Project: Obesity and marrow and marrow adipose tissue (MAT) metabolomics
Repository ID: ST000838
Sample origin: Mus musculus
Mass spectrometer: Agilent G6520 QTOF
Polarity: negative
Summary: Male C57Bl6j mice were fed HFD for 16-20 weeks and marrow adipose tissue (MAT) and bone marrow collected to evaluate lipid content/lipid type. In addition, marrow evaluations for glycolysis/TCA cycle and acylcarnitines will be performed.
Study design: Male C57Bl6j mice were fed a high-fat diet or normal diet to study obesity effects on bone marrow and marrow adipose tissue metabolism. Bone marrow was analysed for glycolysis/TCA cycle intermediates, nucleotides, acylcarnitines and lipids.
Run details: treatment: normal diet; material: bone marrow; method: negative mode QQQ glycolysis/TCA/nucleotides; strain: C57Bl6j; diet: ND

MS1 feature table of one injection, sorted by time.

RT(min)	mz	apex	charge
10.02	520.743	1.3e3	-
10.02	982.629	1.2e3	-
10.02	131.084	1.2e3	-
10.02	672.740	1.2e3	-
10.02	334.128	1.2e3	-
10.03	410.824	4.6e3	-
10.03	556.783	3.0e3	-
10.03	518.784	2.8e3	-
10.03	415.186	2.5e3	-
10.03	828.669	1.5e3	-
10.03	758.741	1.5e3	-
10.03	778.697	1.4e3	1
10.03	598.795	1.3e3	-
10.03	646.793	1.3e3	-
10.05	458.829	4.8e3	-
10.05	576.745	2.9e3	-
10.05	440.863	2.5e3	-
10.05	670.763	2.1e3	-
10.05	500.820	1.6e3	-
10.05	942.633	1.2e3	-
10.07	664.747	2.3e3	-
10.07	718.762	2.1e3	-
10.07	998.604	1.5e3	-
10.08	334.898	4.2e3	-
10.08	400.870	4.2e3	-
10.08	412.820	3.5e3	-
10.08	231.064	2.2e3	-
10.08	566.769	1.8e3	-
10.08	712.748	1.3e3	-
10.08	498.893	1.3e3	-
10.08	982.642	1.3e3	-
10.08	841.663	1.2e3	-
10.08	1028.636	1.2e3	-
10.08	1104.578	1.1e3	-
10.10	516.790	4.4e3	-
10.10	248.896	3.9e3	-
10.10	288.891	2.7e3	-
10.10	558.779	2.3e3	-
10.10	980.640	1.5e3	-
10.10	882.686	1.5e3	-
10.10	892.650	1.5e3	1
10.12	225.100	1.5e3	-
10.12	370.891	1.1e3	-
10.13	498.823	3.7e3	-
10.13	354.861	2.6e3	-
10.13	616.742	2.1e3	-
10.13	191.067	1.4e3	-
10.13	578.743	1.3e3	-
10.13	232.094	1.2e3	-
10.17	116.072	2.0e3	-
10.17	248.838	1.2e3	-
10.17	672.731	1.2e3	-
10.17	325.042	1.2e3	-
10.17	444.821	1.2e3	-
10.18	586.700	2.3e3	-
10.18	520.729	2.0e3	-
10.18	316.807	1.7e3	-
10.18	250.836	1.7e3	-
10.18	282.894	1.6e3	-
10.18	538.693	1.6e3	-
10.18	482.729	1.4e3	-
10.18	168.991	1.4e3	-
10.18	540.687	1.3e3	-
10.18	644.656	1.2e3	-
10.18	522.725	1.2e3	-
10.18	798.639	1.1e3	-
10.20	296.846	2.4e3	-
10.20	210.986	1.4e3	-
10.20	570.734	1.4e3	-
10.20	320.975	1.3e3	-
10.20	424.771	1.2e3	-
10.20	414.760	1.1e3	-
10.22	632.712	1.8e3	-
10.22	227.203	1.2e3	-
10.22	152.883	1.1e3	-
10.23	588.697	1.1e3	-
10.27	174.018	1.7e3	-
10.28	288.902	1.9e3	-
10.28	632.731	1.4e3	-
10.28	129.021	1.2e3	-
10.30	99.008	3.3e3	-
10.30	508.778	2.7e3	-
10.30	232.983	2.2e3	-
10.30	112.989	2.2e3	-
10.30	730.722	1.4e3	-
10.30	191.020	1.4e3	-
10.30	598.791	1.4e3	-
10.32	87.009	4.2e3	-
10.32	349.045	1.2e3	-
10.32	282.897	1.1e3	-
10.33	210.987	2.0e3	-
10.33	768.720	1.3e3	-
10.33	606.793	1.3e3	-
10.33	652.793	1.2e3	-
10.35	255.013	1.9e3	-
10.35	210.984	1.9e3	-
10.35	230.972	1.7e3	-
10.37	558.790	1.6e3	-
10.37	268.928	1.6e3	-
10.37	840.709	1.2e3	-
10.40	108.021	3.4e3	-
10.40	213.001	1.8e3	-
10.42	670.465	2.6e3	1
10.42	394.861	1.5e3	-
10.42	776.736	1.3e3	-
10.43	428.851	1.1e3	-
10.45	470.780	3.2e3	-
10.45	500.822	1.3e3	-
10.45	824.728	1.3e3	-
10.45	578.733	1.2e3	-
10.47	894.638	1.7e3	-
10.48	440.865	2.1e3	-
10.48	606.788	1.2e3	-
10.50	344.852	4.3e3	-
10.50	604.787	2.2e3	-
10.50	506.835	2.1e3	-
10.50	268.926	1.5e3	-
10.50	998.617	1.2e3	-
10.52	566.763	1.6e3	-
10.52	458.909	1.4e3	-
10.52	305.025	1.3e3	-
10.53	460.797	1.7e3	-
10.55	304.036	3.5e3	-
10.55	624.745	2.0e3	-
10.55	394.856	1.6e3	-
10.55	786.682	1.5e3	-
10.55	874.674	1.4e3	-
10.57	674.704	1.3e3	-
10.57	672.720	1.2e3	-
10.58	308.101	2.5e3	-
10.58	730.708	1.8e3	-
10.58	712.743	1.1e3	-
10.60	655.447	1.8e3	1
10.60	546.827	1.7e3	-
10.60	664.752	1.6e3	-
10.60	776.725	1.5e3	-
10.60	770.706	1.3e3	-
10.60	306.933	1.2e3	-
10.61	468.784	3.3e3	-
10.61	530.736	1.3e3	-
10.61	570.733	1.3e3	-
10.61	263.012	1.2e3	-
10.61	732.669	1.1e3	-
10.63	279.235	2.5e3	-
10.63	738.675	1.5e3	-
10.65	458.904	1.4e3	-
10.65	464.765	1.3e3	-
10.65	828.669	1.1e3	-
10.66	680.717	2.0e3	-
10.66	846.634	1.5e3	-
10.66	778.697	1.1e3	-
10.68	616.739	2.2e3	-
10.68	195.056	1.7e3	-
10.68	344.930	1.6e3	-
10.70	722.706	1.8e3	-
10.71	824.722	1.4e3	-
10.75	518.782	2.8e3	-
10.75	510.774	2.5e3	-
10.75	162.961	2.4e3	-
10.75	182.924	1.8e3	-
10.75	664.746	1.7e3	-
10.75	1000.603	1.3e3	-
10.76	834.685	1.7e3	-
10.76	844.641	1.1e3	-
10.78	788.667	1.4e3	-
10.78	424.767	1.3e3	-
10.78	522.726	1.3e3	-
10.78	472.772	1.3e3	-
10.78	732.676	1.2e3	-
10.81	998.609	1.2e3	-
10.81	366.813	1.2e3	-
10.83	450.893	1.2e3	-
10.85	240.884	3.9e3	-
10.85	520.736	1.6e3	-
10.85	588.698	1.3e3	-
10.86	260.847	1.7e3	-
10.88	626.704	1.2e3	-
10.90	207.071	3.0e3	-
10.90	364.815	2.9e3	-
10.90	352.942	1.8e3	-
10.90	131.046	1.2e3	-
10.90	368.977	1.1e3	-
10.90	482.731	1.1e3	-
10.91	632.710	1.8e3	-
10.91	232.926	1.4e3	-
10.91	249.977	1.2e3	-
10.91	570.731	1.2e3	-
10.93	362.818	3.3e3	-
10.93	404.808	2.9e3	-
10.93	816.716	1.3e3	-
10.93	846.639	1.1e3	-
10.93	692.666	1.1e3	-
10.95	578.730	1.2e3	-
10.96	584.704	1.3e3	-
10.96	414.761	1.1e3	-
10.98	173.105	2.3e3	-
10.98	422.775	2.3e3	-
10.98	672.726	1.3e3	-
11.00	306.856	3.7e3	-
11.00	460.825	1.4e3	-
